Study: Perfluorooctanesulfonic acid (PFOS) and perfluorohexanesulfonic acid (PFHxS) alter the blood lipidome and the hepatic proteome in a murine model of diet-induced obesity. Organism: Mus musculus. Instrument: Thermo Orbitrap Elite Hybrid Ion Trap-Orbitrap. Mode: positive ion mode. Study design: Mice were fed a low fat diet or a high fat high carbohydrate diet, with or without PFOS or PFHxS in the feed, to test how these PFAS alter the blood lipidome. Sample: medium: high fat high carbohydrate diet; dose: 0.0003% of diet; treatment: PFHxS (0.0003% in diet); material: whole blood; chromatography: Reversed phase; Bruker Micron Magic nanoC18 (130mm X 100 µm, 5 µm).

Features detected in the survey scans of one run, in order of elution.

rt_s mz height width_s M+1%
388 432.885 5.3e3 10 -
388 428.891 3.4e3 25 -
388 874.577 1.6e3 99 -
390 430.888 4.9e3 28 -
390 862.544 6.7e2 65 -
390 811.666 6.5e2 34 -
392 726.628 2.2e3 99 -
392 447.123 1.9e3 28 -
392 475.003 6.8e2 66 -
393 584.697 2.3e3 154 -
393 682.664 1.2e3 94 -
393 660.683 1.1e3 91 -
395 868.560 1.5e3 78 -
395 565.724 8.5e2 16 -
395 953.538 7.0e2 16 -
395 449.121 6.5e2 22 -
396 710.664 1.6e3 78 -
396 690.657 7.4e2 31 -
398 546.750 2.1e3 115 -
398 562.715 1.7e3 134 -
398 720.672 8.6e2 104 -
400 393.298 2.9e3 40 26
400 371.316 1.4e3 42 38
402 392.288 8.4e2 28 -
402 374.102 7.7e2 12 -
405 452.870 8.8e2 30 -
405 454.867 8.2e2 26 -
405 431.891 7.3e2 13 -
406 445.775 9.1e2 59 -
414 522.114 6.8e2 45 -
416 592.710 7.4e2 41 -
421 590.714 2.7e3 159 -
421 568.732 2.2e3 107 -
421 447.123 2.1e3 7 -
421 811.607 1.0e3 98 -
423 669.675 1.2e3 167 -
424 586.693 6.6e2 34 -
432 426.801 1.0e3 110 -
432 805.650 7.1e2 39 -
436 430.888 5.7e3 7 -
436 432.885 4.3e3 8 -
436 428.891 3.0e3 8 -
436 434.882 2.5e3 7 -
436 452.870 1.3e3 7 -
436 454.867 1.2e3 5 -
436 714.716 7.0e2 65 -
439 652.146 9.2e2 72 -
442 817.623 8.1e2 83 -
444 799.693 8.2e2 12 -
447 391.284 1.4e3 8 -
448 675.692 1.3e3 113 -
450 360.032 6.6e2 17 -
451 742.196 1.1e3 18 -
455 618.773 6.5e2 19 -
461 431.892 7.1e2 14 -
464 447.123 2.6e3 35 -
465 393.297 3.4e3 31 23
465 448.783 1.9e3 234 -
467 811.667 7.6e2 29 -
470 430.888 7.9e3 17 -
470 432.885 6.0e3 18 -
470 428.891 3.7e3 18 -
470 434.882 2.8e3 14 -
470 454.867 1.4e3 9 -
470 450.873 1.2e3 17 -
470 436.880 7.5e2 29 -
470 754.713 6.8e2 29 -
470 856.708 6.8e2 23 -
472 654.125 7.3e2 9 -
475 601.088 7.5e2 58 -
476 726.689 7.0e2 99 -
480 371.316 1.4e3 34 -
482 578.741 1.1e3 160 -
482 663.718 1.0e3 21 -
482 449.121 6.8e2 28 -
486 720.733 8.3e2 35 65
492 584.758 1.1e3 110 -
493 356.073 2.1e3 14 -
494 533.761 1.1e3 189 -
501 636.760 7.2e2 15 -
501 941.685 6.7e2 29 -
504 974.753 7.1e2 11 -
510 452.870 1.6e3 6 -
510 454.867 9.9e2 12 -
513 980.709 7.5e2 12 -
515 670.174 6.5e2 13 -
516 669.736 1.2e3 124 -
516 651.866 6.8e2 19 -
521 714.716 6.8e2 26 -
526 582.103 6.7e2 15 -
528 371.315 1.8e3 35 25
528 799.693 7.5e2 86 -
531 492.052 7.1e2 38 -
531 856.708 6.8e2 15 -
533 459.172 7.1e2 29 -
533 980.770 6.8e2 26 -
533 754.713 6.7e2 74 -
534 805.710 8.7e2 99 -
534 522.113 7.6e2 119 -
539 419.316 7.0e2 36 -
